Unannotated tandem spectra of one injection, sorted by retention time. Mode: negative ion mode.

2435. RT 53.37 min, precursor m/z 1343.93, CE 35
1320.49:100

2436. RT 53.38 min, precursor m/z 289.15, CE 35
253.12:16 271.22:100

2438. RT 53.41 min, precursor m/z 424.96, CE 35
220.04:13 239.04:5 243.11:9 271.27:6 288.05:6 294.98:6 324.03:9 324.92:6 331.31:40 351.22:5 361.09:21 362.23:25 370.30:27 378.22:24 379.07:100 381.06:98 387.97:6 406.38:59 407.12:30 408.05:36 415.88:14 425.09:12

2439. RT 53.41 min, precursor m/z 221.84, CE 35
114.99:5 134.05:6 145.39:6 150.82:7 177.01:33 179.15:6 182.88:10 184.98:12 193.34:5 201.98:5 203.17:37 203.93:100 204.87:14

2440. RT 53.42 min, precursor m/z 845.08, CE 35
432.39:81 608.46:99 699.43:49 745.67:50 798.38:52 801.68:22 807.09:18 809.25:20 826.55:100 844.84:57

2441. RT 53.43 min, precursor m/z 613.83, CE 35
343.16:15 405.10:13 407.96:8 441.28:18 467.47:26 471.27:18 481.15:39 482.97:18 511.87:8 517.95:34 522.05:57 549.09:11 566.61:18 567.99:92 574.74:32 577.14:14 582.88:40 585.54:8 592.33:49 593.22:14 595.47:100 596.22:52

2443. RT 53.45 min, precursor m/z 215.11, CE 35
74.78:8 92.86:8 128.82:8 155.04:15 171.12:40 173.05:6 197.09:41 199.09:100

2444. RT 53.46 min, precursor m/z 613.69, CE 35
196.86:15 329.30:10 333.19:8 366.46:8 399.95:12 464.07:15 500.10:5 502.68:14 516.85:16 519.54:10 520.98:13 544.85:12 563.18:16 567.70:84 573.59:18 577.01:14 590.45:50 594.76:85 595.66:100 599.21:12 600.69:27 611.95:8

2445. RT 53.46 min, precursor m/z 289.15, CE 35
253.21:15 271.18:100

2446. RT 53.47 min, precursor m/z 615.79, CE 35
259.07:8 407.21:11 421.92:48 477.68:10 484.00:15 487.39:9 516.16:16 520.38:7 523.47:23 541.66:7 543.03:9 543.99:9 547.39:8 560.93:11 569.20:57 570.04:93 576.51:11 585.63:11 593.30:23 597.62:100 598.38:65 606.37:24

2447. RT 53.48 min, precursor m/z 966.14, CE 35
740.96:14 806.05:100 881.08:37 886.42:17 903.16:7 919.80:40 948.26:12

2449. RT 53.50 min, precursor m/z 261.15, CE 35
215.00:5 243.21:100

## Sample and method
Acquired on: LTQ-FT (Thermo Fisher Scientific)
This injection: blank or medium control
Title: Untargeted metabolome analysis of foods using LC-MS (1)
